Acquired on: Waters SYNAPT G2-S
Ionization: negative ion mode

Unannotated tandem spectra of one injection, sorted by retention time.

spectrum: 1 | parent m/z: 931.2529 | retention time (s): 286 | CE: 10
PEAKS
107.0138/21;
284.0545/38;
542.4349/21;
626.7805/22;
682.1489/11;
685.5252/9;
698.7333/28;
707.1766/11;
707.2170/13;
725.1948/19;
728.2070/9;
828.1651/22;
886.6773/23;
909.7767/23;
922.0314/40;
931.2537/100
$$$$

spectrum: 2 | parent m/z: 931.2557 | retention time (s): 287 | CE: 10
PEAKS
818.0865/41;
820.5886/33;
907.4185/22;
931.2479/100
$$$$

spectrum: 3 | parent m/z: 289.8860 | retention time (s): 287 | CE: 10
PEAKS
173.0617/53;
201.8909/58;
207.8598/65;
209.8685/100;
243.8785/40;
245.8604/36
$$$$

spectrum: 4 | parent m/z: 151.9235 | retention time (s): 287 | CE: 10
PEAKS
128.8674/100
$$$$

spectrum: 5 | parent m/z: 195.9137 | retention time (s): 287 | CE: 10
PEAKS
131.8943/30;
176.8973/100
$$$$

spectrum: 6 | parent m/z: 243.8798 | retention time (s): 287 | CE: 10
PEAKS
127.9919/33;
185.8820/48;
203.1092/100;
208.8668/73
$$$$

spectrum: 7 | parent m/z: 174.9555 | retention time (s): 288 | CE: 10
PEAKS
84.9402/100
$$$$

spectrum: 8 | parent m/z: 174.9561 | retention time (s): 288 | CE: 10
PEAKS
54.0091/49;
59.9375/27;
70.1006/100;
101.9241/18;
114.9920/36;
118.0439/34;
122.1642/27;
127.9357/19;
130.9649/64;
132.9381/65;
138.8675/24;
147.9783/54;
155.8740/41;
156.9124/27;
163.8400/25;
168.1156/50
$$$$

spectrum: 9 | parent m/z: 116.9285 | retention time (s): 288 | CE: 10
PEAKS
116.9280/100
$$$$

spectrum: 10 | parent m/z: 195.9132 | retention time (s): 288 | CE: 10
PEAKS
81.7729/100;
158.8916/86
$$$$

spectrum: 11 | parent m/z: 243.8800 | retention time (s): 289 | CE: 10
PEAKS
118.1529/51;
130.9733/89;
168.8868/76;
174.9531/100;
200.8800/43
$$$$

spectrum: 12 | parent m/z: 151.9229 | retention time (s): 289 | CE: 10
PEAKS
97.0271/100
$$$$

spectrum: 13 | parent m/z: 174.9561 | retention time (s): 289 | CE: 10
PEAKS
86.9747/55;
130.9671/100;
174.9545/61
$$$$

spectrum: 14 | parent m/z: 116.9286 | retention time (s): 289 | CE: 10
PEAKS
116.9276/100
$$$$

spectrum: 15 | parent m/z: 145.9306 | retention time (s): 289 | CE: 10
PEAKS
119.9062/100
$$$$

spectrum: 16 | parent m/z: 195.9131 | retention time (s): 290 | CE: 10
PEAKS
145.1752/100
$$$$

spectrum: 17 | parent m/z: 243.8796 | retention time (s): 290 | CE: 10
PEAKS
156.8881/74;
203.0843/74;
207.8598/100
$$$$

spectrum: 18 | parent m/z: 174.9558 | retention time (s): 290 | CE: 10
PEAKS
115.0044/100;
132.1296/62
$$$$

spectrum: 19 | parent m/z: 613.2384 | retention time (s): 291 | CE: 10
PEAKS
341.1137/23;
344.8424/46;
377.0299/25;
383.1249/15;
392.9059/32;
394.8339/25;
397.1292/100;
439.1515/52;
440.3304/42;
467.1732/25;
467.1830/30;
477.2070/22;
481.1909/19;
507.2061/14;
523.2008/91;
525.2077/42;
551.2323/47;
584.1149/23;
595.2891/29;
613.2412/59
$$$$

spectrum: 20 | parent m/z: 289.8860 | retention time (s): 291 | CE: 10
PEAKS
147.8930/36;
155.9486/100;
174.9575/51;
201.8958/85;
201.9108/28;
208.8663/56;
210.8836/25
$$$$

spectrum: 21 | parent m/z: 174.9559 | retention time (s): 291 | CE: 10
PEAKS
86.9782/51;
99.9277/29;
130.9656/60;
146.9620/100
$$$$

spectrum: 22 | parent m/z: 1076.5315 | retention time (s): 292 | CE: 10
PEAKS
56.0092/9;
318.7500/4;
369.1989/6;
541.3561/5;
604.0137/3;
642.4502/4;
651.3263/4;
652.4579/3;
855.1229/7;
868.4664/4;
898.4827/5;
898.4967/4;
913.2861/4;
1030.5253/100;
1030.5927/4;
1031.5262/50;
1031.5952/3;
1032.5219/4;
1032.5459/6;
1033.5322/4;
1049.1093/4;
1076.5243/77
$$$$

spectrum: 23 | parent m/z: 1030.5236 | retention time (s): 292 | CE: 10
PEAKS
68.0090/4;
121.0887/2;
574.3751/8;
737.4378/2;
758.4122/2;
771.9913/3;
789.9570/4;
868.4723/4;
868.4980/3;
869.4732/8;
882.4356/5;
898.4956/8;
900.5165/2;
908.5698/4;
914.4501/5;
1001.9554/3;
1030.5244/100
$$$$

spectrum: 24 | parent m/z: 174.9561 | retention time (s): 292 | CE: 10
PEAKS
145.0752/100
$$$$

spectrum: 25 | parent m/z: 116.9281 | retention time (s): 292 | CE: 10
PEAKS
99.9278/77;
116.9278/100
$$$$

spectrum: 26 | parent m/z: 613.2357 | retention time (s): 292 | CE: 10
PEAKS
413.8030/44;
423.1435/80;
445.2671/37;
465.1584/58;
507.2282/48;
521.6761/61;
523.2125/46;
525.2133/27;
549.2224/52;
558.6332/24;
567.2266/69;
567.2745/100;
568.7532/24;
568.7690/72
$$$$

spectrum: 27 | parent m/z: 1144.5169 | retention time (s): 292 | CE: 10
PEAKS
99.9270/4;
702.9379/4;
843.3798/3;
847.3741/5;
847.8271/6;
853.6286/6;
867.2033/4;
871.4032/12;
885.0601/5;
897.2314/7;
898.7266/4;
937.4742/17;
1030.5079/4;
1030.5304/8;
1077.5726/4;
1098.5083/100;
1099.5393/10;
1099.9653/11;
1100.5104/6;
1138.9020/9;
1144.5061/83
$$$$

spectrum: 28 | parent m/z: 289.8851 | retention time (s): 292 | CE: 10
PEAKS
83.4360/69;
155.9497/59;
181.9279/100;
272.8681/81
$$$$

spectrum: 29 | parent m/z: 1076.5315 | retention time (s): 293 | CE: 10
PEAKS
379.3364/1;
529.6252/2;
574.3682/2;
592.7305/3;
645.9265/2;
745.2947/1;
749.5784/1;
807.9533/1;
868.4771/3;
869.4710/3;
966.9445/1;
997.3236/2;
1030.5286/63;
1030.5759/7;
1031.5311/31;
1032.5284/9;
1032.5648/2;
1076.5330/100
$$$$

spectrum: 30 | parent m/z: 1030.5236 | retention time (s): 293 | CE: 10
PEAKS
188.9800/2;
574.3776/7;
667.5939/2;
671.3951/2;
675.0705/2;
715.7812/3;
720.4290/3;
735.5098/2;
736.4434/4;
736.4526/2;
737.4201/3;
740.2021/3;
757.2376/6;
773.2189/3;
866.3127/2;
868.4757/4;
868.5714/3;
869.4787/12;
898.4926/3;
900.5087/2;
971.4974/2;
1030.5267/100
$$$$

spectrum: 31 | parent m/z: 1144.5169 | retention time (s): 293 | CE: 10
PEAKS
713.9165/3;
759.1805/9;
812.2348/4;
845.3657/8;
880.0859/5;
885.5068/3;
958.6686/7;
995.3401/8;
1003.6469/16;
1030.5081/6;
1030.5280/12;
1031.5117/5;
1076.9662/8;
1097.5215/5;
1098.4792/3;
1098.5187/73;
1098.6422/4;
1099.5161/25;
1100.5115/13;
1136.3795/7;
1144.5206/100
$$$$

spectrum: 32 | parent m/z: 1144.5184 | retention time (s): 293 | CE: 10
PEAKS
116.9276/27;
815.4593/17;
865.7830/34;
868.4590/16;
899.8932/19;
930.5161/40;
1008.3688/26;
1030.5240/89;
1031.5232/39;
1033.5422/26;
1052.5188/17;
1079.5919/17;
1098.4978/59;
1098.5277/75;
1099.5095/61;
1100.5099/95;
1100.9258/32;
1101.5221/23;
1111.6759/17;
1124.3665/31;
1132.5361/21;
1144.5225/100
$$$$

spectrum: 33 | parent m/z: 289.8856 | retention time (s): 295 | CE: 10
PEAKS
227.8831/83;
231.8690/38;
243.8798/100;
249.0054/50
$$$$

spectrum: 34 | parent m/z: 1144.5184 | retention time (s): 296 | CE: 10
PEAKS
216.2317/30;
831.0944/27;
843.9949/10;
894.3246/33;
900.4933/12;
1016.0887/22;
1030.5222/11;
1031.5226/9;
1032.5369/9;
1033.0740/30;
1033.5345/12;
1078.5420/28;
1079.5270/17;
1079.5723/10;
1080.5392/25;
1100.5151/100;
1100.5359/33;
1101.5251/35;
1101.5521/30;
1112.1039/14;
1134.2086/12;
1144.5118/69
$$$$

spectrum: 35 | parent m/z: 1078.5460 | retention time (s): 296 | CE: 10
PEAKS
576.3917/5;
672.4147/3;
870.4899/7;
871.4965/5;
900.5120/2;
901.5014/3;
1032.5421/100;
1032.5767/7;
1033.5438/51;
1034.5479/16;
1078.5481/86
$$$$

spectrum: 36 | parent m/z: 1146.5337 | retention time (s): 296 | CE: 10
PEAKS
116.9263/4;
803.6888/3;
870.8036/5;
891.6233/6;
932.7067/9;
1031.0812/3;
1032.5240/8;
1032.5391/27;
1033.5438/17;
1034.5433/6;
1045.4703/5;
1067.0131/3;
1079.5465/7;
1079.5659/5;
1100.5262/74;
1101.5287/22;
1101.5508/11;
1101.5995/4;
1102.5232/11;
1102.5587/3;
1103.5377/4;
1146.5306/100
$$$$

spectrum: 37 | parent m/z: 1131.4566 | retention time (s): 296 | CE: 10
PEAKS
653.2686/6;
771.3318/2;
776.6085/4;
822.2651/2;
834.9239/2;
898.5480/3;
930.2543/1;
987.8176/4;
993.7192/3;
1062.5575/2;
1068.5618/5;
1085.4553/41;
1085.5105/3;
1086.4535/23;
1086.5336/5;
1086.8000/2;
1087.4592/16;
1088.4399/2;
1096.5015/2;
1115.4604/2;
1118.9897/3;
1131.4607/100
$$$$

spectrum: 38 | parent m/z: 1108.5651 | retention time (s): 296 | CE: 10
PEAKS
577.3918/61;
634.7236/46;
819.2507/100;
878.5636/35;
1062.5354/39;
1062.5615/34;
1063.5385/80;
1063.5724/74;
1085.9384/64;
1095.4950/22;
1106.5304/24;
1108.5553/22
$$$$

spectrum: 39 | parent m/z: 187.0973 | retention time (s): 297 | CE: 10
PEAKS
125.0956/58;
169.0895/100;
187.0975/61
$$$$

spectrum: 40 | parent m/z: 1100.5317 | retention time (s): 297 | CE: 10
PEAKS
900.5100/6;
901.4973/4;
905.1998/5;
920.4567/6;
931.5590/5;
948.5035/6;
971.8243/6;
998.6155/4;
1003.8406/4;
1032.5311/20;
1033.5345/8;
1033.5546/23;
1035.5399/9;
1055.5641/5;
1078.5715/4;
1080.5646/6;
1085.4390/35;
1086.4482/9;
1086.4781/11;
1088.1708/5;
1100.5195/100;
1100.5427/66
$$$$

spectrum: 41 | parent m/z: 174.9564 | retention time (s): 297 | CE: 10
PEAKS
130.9649/100
$$$$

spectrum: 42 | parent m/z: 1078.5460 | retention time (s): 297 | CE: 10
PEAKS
576.3901/4;
870.4852/7;
871.4894/3;
900.4969/4;
901.5026/2;
1032.5421/100;
1032.5833/5;
1032.6129/2;
1033.5435/53;
1034.5468/15;
1035.5527/3;
1078.5460/94
$$$$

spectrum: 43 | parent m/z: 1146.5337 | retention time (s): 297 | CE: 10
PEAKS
576.3926/4;
855.5712/3;
870.4872/3;
880.6265/2;
963.5621/2;
984.6088/5;
994.6844/3;
1032.5417/19;
1032.5729/8;
1033.5410/9;
1034.5553/3;
1054.5177/5;
1055.5638/2;
1079.5485/11;
1080.5403/3;
1100.5300/56;
1101.5288/22;
1101.5570/8;
1102.5298/6;
1129.0421/2;
1144.5449/2;
1146.5310/100
$$$$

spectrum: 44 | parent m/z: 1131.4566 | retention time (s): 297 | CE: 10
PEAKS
559.2214/7;
628.7888/8;
629.7241/5;
687.5001/6;
823.6245/7;
842.6372/4;
866.7799/6;
920.7945/4;
933.2665/4;
934.4548/7;
1040.5985/5;
1085.4467/48;
1085.4916/4;
1085.5122/4;
1086.4503/29;
1086.4674/10;
1086.4913/4;
1086.5160/4;
1086.5553/4;
1087.4650/4;
1096.4432/5;
1131.4565/100
$$$$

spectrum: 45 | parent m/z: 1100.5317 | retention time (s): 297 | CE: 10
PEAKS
781.1535/4;
786.8633/2;
826.8259/6;
871.4907/11;
882.7550/3;
900.5357/2;
900.5611/4;
946.3022/3;
968.6028/4;
972.0083/3;
1032.5161/4;
1032.5425/20;
1032.5724/2;
1033.5383/8;
1054.4845/2;
1076.8729/4;
1083.4595/6;
1084.4664/3;
1085.4366/8;
1085.4666/11;
1086.4633/7;
1100.5314/100
$$$$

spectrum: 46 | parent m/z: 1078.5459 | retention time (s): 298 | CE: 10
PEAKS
576.3906/3;
870.4910/6;
900.4982/4;
901.5046/2;
1032.5404/100;
1032.5845/6;
1033.5458/56;
1033.5902/4;
1034.5487/15;
1035.5507/3;
1078.5483/86
$$$$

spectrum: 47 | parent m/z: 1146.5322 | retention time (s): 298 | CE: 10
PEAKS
116.9289/3;
837.7674/3;
1016.9449/7;
1032.5333/13;
1032.5819/6;
1033.5392/3;
1033.5861/4;
1034.5470/3;
1034.6093/3;
1055.5266/3;
1078.6123/3;
1079.5594/7;
1080.5497/6;
1100.5256/71;
1100.5800/15;
1101.5297/42;
1101.5651/4;
1101.5887/5;
1102.5243/14;
1102.5405/11;
1126.9380/3;
1146.5319/100
$$$$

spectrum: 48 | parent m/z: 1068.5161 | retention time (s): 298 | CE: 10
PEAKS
576.3915/3;
643.7462/4;
764.5504/2;
828.3601/2;
870.4964/3;
870.5260/2;
871.4767/1;
878.6100/2;
891.7855/1;
896.5910/2;
901.5067/3;
936.0483/1;
954.5197/2;
969.6115/1;
1032.5221/4;
1032.5416/3;
1032.5690/2;
1033.5460/12;
1033.5769/1;
1034.5197/2;
1035.5527/2;
1068.5157/100
$$$$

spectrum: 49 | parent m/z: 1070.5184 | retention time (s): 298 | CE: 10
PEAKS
509.5191/2;
673.4243/3;
679.7215/4;
688.0957/5;
756.5206/4;
766.3530/2;
817.0055/2;
870.5043/4;
872.2362/6;
874.3298/5;
880.3212/5;
893.8976/4;
900.9017/2;
981.6690/2;
1003.4839/5;
1014.5555/4;
1032.5388/8;
1032.6002/2;
1033.5490/11;
1068.5101/3;
1068.5327/11;
1070.5217/100
$$$$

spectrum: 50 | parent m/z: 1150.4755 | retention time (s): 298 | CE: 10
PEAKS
116.9282/16;
116.9323/12;
615.8384/4;
628.1227/4;
693.2241/7;
818.3802/6;
880.0173/8;
901.3233/8;
913.6975/5;
962.3612/34;
1033.5442/6;
1035.5388/9;
1035.5631/15;
1060.7694/5;
1103.5408/8;
1105.4779/9;
1106.4689/4;
1106.4984/9;
1126.4165/7;
1136.1000/7;
1148.5194/6;
1150.4678/100
$$$$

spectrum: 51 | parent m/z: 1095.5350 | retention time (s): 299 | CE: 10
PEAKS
590.5360/6;
726.6229/2;
795.8489/4;
809.8824/5;
823.8644/2;
848.5266/3;
887.4637/4;
1026.9398/2;
1033.5490/4;
1036.4397/3;
1037.7034/2;
1049.4996/2;
1050.5317/4;
1050.8284/6;
1052.4325/2;
1093.8698/2;
1095.5375/100
$$$$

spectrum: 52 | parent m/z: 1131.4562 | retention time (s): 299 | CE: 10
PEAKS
85.0248/6;
499.5625/6;
641.5518/6;
776.2005/6;
795.2078/5;
840.3702/6;
851.0640/8;
897.3885/12;
918.4636/8;
934.1097/7;
1082.2732/30;
1085.4425/47;
1085.4625/61;
1086.4604/42;
1086.5048/9;
1086.5481/15;
1087.4341/15;
1087.4736/10;
1087.5121/14;
1088.4733/7;
1108.5427/6;
1131.4537/100
$$$$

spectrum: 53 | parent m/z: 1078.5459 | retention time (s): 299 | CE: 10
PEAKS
576.3913/3;
870.4880/4;
871.4904/3;
900.4918/3;
901.5056/2;
1032.5399/85;
1032.5908/4;
1033.5450/52;
1033.5947/4;
1034.5441/9;
1034.5635/5;
1035.5441/2;
1078.5483/100
$$$$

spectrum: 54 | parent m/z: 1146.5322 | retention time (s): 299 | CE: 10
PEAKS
267.0804/4;
576.3896/6;
740.0187/6;
791.9131/4;
871.4947/8;
900.5046/8;
912.2775/5;
982.4485/6;
995.0527/5;
1032.5460/46;
1032.6071/5;
1033.5416/28;
1054.5319/13;
1056.5298/6;
1080.5507/5;
1100.5198/100;
1100.5537/9;
1101.5348/68;
1102.5194/9;
1102.5468/13;
1140.6693/7;
1146.5245/58
$$$$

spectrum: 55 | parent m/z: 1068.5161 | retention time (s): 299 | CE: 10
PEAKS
135.0504/1;
553.0045/2;
576.3953/2;
577.4128/2;
578.6334/1;
580.7068/5;
634.1609/3;
637.0502/2;
849.4050/2;
868.3196/2;
870.4880/4;
871.4897/4;
897.7313/1;
975.4684/4;
1006.2773/2;
1014.5914/2;
1019.2408/1;
1032.5408/1;
1033.5406/1;
1046.9843/1;
1059.0756/1;
1068.5110/100
$$$$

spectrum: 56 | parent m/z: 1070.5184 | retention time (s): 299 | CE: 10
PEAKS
418.9550/7;
537.5580/11;
620.1334/6;
673.4126/13;
725.2795/7;
732.4716/13;
835.1563/11;
887.2097/24;
984.5248/17;
1024.9882/12;
1032.5863/11;
1033.5457/7;
1054.2286/7;
1068.5140/10;
1070.5167/100
$$$$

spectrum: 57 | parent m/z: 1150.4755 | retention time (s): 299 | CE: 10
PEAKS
116.9309/22;
696.2147/8;
798.4041/22;
805.6786/7;
814.2477/5;
846.4379/6;
860.1646/9;
970.6729/5;
1101.5248/5;
1103.5188/10;
1147.2209/5;
1150.4598/42;
1150.4845/100
$$$$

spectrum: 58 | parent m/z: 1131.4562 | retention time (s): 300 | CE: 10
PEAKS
96.9599/29;
568.5654/8;
721.2148/9;
820.4640/10;
834.1899/11;
855.4243/7;
861.5380/5;
899.6306/6;
960.9515/12;
961.2018/7;
1060.0828/8;
1084.4384/11;
1085.4347/27;
1085.4720/29;
1085.5035/7;
1085.5251/5;
1086.4596/64;
1087.4708/8;
1087.4846/22;
1112.1198/8;
1112.5853/6;
1131.4619/100
$$$$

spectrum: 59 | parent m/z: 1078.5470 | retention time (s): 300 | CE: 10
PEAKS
576.3921/2;
576.4042/3;
740.4503/2;
848.0716/2;
868.2595/2;
870.4852/6;
871.4875/2;
974.3201/2;
1010.4159/2;
1032.5403/84;
1032.5801/4;
1033.5413/45;
1033.5742/10;
1034.5441/12;
1034.5656/4;
1035.5446/2;
1078.5464/100
$$$$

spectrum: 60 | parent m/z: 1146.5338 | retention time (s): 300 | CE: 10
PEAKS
588.4765/8;
715.1057/11;
722.4672/12;
793.4394/8;
865.7516/10;
922.3013/21;
932.3847/13;
1032.5317/32;
1033.5345/15;
1033.5846/20;
1054.5164/9;
1079.5392/21;
1079.5713/8;
1080.5487/10;
1100.5316/49;
1101.5309/29;
1103.5763/8;
1112.2739/14;
1134.4001/8;
1139.3185/12;
1146.5299/100;
1146.5500/44
$$$$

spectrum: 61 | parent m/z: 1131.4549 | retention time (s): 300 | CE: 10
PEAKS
576.4321/14;
684.7977/21;
866.1772/34;
917.9777/29;
953.5042/24;
1020.9775/12;
1086.4321/25;
1086.4597/14;
1086.4758/20;
1087.4650/23;
1089.5187/12;
1109.6343/34;
1110.5825/33;
1131.4490/100
$$$$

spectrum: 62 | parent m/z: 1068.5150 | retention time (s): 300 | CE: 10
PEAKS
720.2177/21;
777.4008/24;
778.4775/34;
894.6086/29;
1024.9996/27;
1026.0248/67;
1066.5085/24;
1068.5063/100;
1068.5255/62
$$$$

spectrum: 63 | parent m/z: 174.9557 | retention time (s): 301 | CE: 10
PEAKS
86.9770/91;
135.0439/100
$$$$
